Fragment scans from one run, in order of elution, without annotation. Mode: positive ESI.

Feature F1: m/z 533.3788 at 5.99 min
strong (>30%): 149.060 531.365 533.383
medium (5-30%): 95.085 193.086 217.144 221.118 227.128 245.138 307.119 351.144 423.237 497.353 531.288

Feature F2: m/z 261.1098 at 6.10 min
strong (>30%): 261.111
medium (5-30%): 99.079 101.056 125.059 146.103 149.094 163.147 170.082 173.083 207.143 210.133 217.070 227.164 233.185

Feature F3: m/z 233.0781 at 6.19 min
strong (>30%): 233.077
medium (5-30%): 100.091 105.035 107.084 111.040 143.072 197.009 199.115 205.154 214.076 215.021 217.102 217.121 217.187

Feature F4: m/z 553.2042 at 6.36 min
strong (>30%): 473.344 553.205
medium (5-30%): 149.057 213.113 227.131 293.212 333.097 334.099 365.139 431.168 474.358 535.320 537.342 551.351

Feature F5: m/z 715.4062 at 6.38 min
strong (>30%): 455.374
medium (5-30%): 313.275 365.135 456.378 457.373 713.423 715.398
weak (<5%): 125.095 163.077 227.128 387.231 415.236 679.433 712.423

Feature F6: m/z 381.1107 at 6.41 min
strong (>30%): 364.254 381.110
medium (5-30%): 115.073 125.097 133.117 139.113 171.117 173.101 193.050 193.120 293.211 309.179 367.275 379.272

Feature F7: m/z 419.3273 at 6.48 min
strong (>30%): 419.326
medium (5-30%): 187.023 271.083 401.214
weak (<5%): 141.020 159.031 169.013 197.010 215.020 272.085 327.142 402.219 417.236 417.267

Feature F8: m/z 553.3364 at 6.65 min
strong (>30%): 551.354 553.334
medium (5-30%): 93.071 111.080 177.113 227.126 291.193 305.244 367.238 465.246 521.347 535.327 537.332 537.373

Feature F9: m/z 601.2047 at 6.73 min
strong (>30%): 601.202
medium (5-30%): 233.077 381.095
weak (<5%): 89.060 125.098 133.085 177.114 261.108 382.096 415.250 425.251 479.168 599.357 599.427

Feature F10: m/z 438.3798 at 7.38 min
strong (>30%): 421.351 422.356
medium (5-30%): 89.063 95.084 115.114 133.088 149.130 219.170 239.148 279.227 419.315 423.358 436.299 438.380

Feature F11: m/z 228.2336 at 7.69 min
strong (>30%): 228.231
medium (5-30%): 105.032 123.082 129.089 133.099 149.071 150.069 153.126 158.968 191.144 192.165 209.151 210.162 210.230

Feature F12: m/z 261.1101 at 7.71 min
strong (>30%): 261.111
medium (5-30%): 125.084 127.106 131.048 179.025 195.093 203.033 209.149 225.150 227.171 245.217

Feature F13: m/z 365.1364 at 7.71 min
strong (>30%): 151.096 347.317 365.137
medium (5-30%): 97.066 121.102 133.084 347.370 348.318 363.178 363.295
weak (<5%): 248.182 309.223 363.063 363.206

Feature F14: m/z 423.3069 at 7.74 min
strong (>30%): 423.307
medium (5-30%): 97.099 99.081 115.114 117.089 172.142 173.157 175.132 195.122 231.194 233.174 405.350 407.299 421.247

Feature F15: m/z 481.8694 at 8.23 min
strong (>30%): 115.111 117.090 173.152 175.133 223.131 231.196 233.172 463.396 479.368
medium (5-30%): 101.096 291.215 464.399 465.359 479.327

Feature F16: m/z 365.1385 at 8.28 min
strong (>30%): 365.137
medium (5-30%): 99.117 121.067 139.082 149.027 169.123 213.165 277.210 349.257 363.184 363.258
weak (<5%): 263.156 350.250 363.221

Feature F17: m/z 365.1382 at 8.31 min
strong (>30%): 365.138
medium (5-30%): 110.108 151.030 173.140 184.212 292.275 306.158 325.294 347.316 349.258 363.185 363.212 363.249
weak (<5%): 157.120

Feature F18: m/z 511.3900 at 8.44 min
strong (>30%): 115.111 117.090 173.153 175.133 231.196 233.175
medium (5-30%): 81.031 101.096 232.198 249.206 291.217 307.248 509.380 511.388

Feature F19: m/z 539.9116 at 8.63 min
strong (>30%): 115.112 117.091 173.154 175.133
medium (5-30%): 81.031 101.096 174.157 214.154 231.195 233.173 249.203 289.240 291.213 307.246

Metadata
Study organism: Homo sapiens
MS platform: maXis
Preparation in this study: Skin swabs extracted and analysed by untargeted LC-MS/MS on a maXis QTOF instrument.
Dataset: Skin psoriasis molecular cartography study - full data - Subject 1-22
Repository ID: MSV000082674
